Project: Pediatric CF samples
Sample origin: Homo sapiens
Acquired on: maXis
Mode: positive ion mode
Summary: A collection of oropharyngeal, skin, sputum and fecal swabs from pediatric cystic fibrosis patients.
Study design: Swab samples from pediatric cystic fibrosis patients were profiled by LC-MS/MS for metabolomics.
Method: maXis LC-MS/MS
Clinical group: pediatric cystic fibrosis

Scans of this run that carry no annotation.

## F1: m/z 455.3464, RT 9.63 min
peak_mz = { 107.0871, 122.1024, 133.1018, 155.1080, 171.0650, 201.1225, 217.1577, 283.1980, 300.2420, 455.3499 };
i = { 8, 5, 10, 6, 5, 7, 14, 5, 6, 100 };

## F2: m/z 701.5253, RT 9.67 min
peak_mz = { 117.0891, 295.0073, 313.0198, 315.0323, 369.0809, 371.0958, 425.1425, 481.2048, 509.2761, 611.3400 };
i = { 21, 54, 98, 35, 98, 24, 100, 38, 20, 20 };

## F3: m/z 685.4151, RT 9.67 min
peak_mz = { 223.0208, 225.0350, 249.0064, 295.0069, 296.0121, 297.0217, 313.0165, 315.0353, 483.3643, 683.5062 };
i = { 34, 19, 24, 90, 19, 100, 35, 61, 24, 24 };

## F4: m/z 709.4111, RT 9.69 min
peak_mz = { 337.1073, 577.2589, 579.2768, 651.3323, 652.3360, 653.3501, 654.3523, 706.8141, 707.3975, 709.4118 };
i = { 4, 2, 4, 8, 3, 11, 4, 2, 57, 100 };

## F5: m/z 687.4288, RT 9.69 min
peak_mz = { 179.0317, 225.0375, 251.0182, 269.0267, 297.0232, 301.0159, 313.0178, 315.0315, 323.1479, 371.0991 };
i = { 11, 28, 13, 12, 100, 31, 19, 53, 12, 17 };

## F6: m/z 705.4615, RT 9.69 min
peak_mz = { 225.0392, 249.0020, 295.0071, 297.0225, 298.0268, 313.0171, 315.0333, 316.0353, 371.0950, 651.3344 };
i = { 13, 15, 31, 100, 16, 22, 90, 17, 19, 20 };

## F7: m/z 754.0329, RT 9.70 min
peak_mz = { 115.0764, 117.0911, 146.9826, 175.1306, 233.1721, 365.1358, 573.4830, 697.4760, 698.4820, 751.5456 };
i = { 19, 25, 26, 29, 25, 73, 35, 100, 23, 18 };

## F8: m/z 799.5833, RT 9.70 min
peak_mz = { 337.1028, 413.2634, 414.2630, 467.3040, 618.5677, 619.5757, 796.5429, 797.5248, 797.5815, 797.6251 };
i = { 10, 100, 7, 9, 7, 10, 9, 14, 20, 11 };

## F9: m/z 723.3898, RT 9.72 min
peak_mz = { 337.1037, 413.2644, 414.2671, 593.2479, 611.2626, 667.3305, 668.3344, 721.4143, 721.5294, 723.3900 };
i = { 19, 6, 4, 2, 4, 15, 5, 6, 2, 100 };

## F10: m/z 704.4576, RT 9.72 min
peak_mz = { 225.0363, 249.0044, 251.0176, 295.0068, 297.0228, 313.0190, 315.0329, 337.1033, 447.2961, 651.3309 };
i = { 22, 19, 19, 52, 100, 21, 77, 35, 17, 18 };

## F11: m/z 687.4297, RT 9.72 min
peak_mz = { 117.0893, 227.1326, 269.0294, 297.0244, 298.0237, 301.0176, 313.0147, 315.0340, 357.0758, 685.4951 };
i = { 20, 14, 16, 100, 18, 21, 27, 64, 15, 23 };

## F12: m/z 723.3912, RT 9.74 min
peak_mz = { 149.0586, 337.1049, 413.2678, 611.2635, 621.3345, 667.3297, 668.3371, 721.4154, 721.4932, 723.3926 };
i = { 3, 31, 11, 4, 3, 12, 4, 11, 4, 100 };
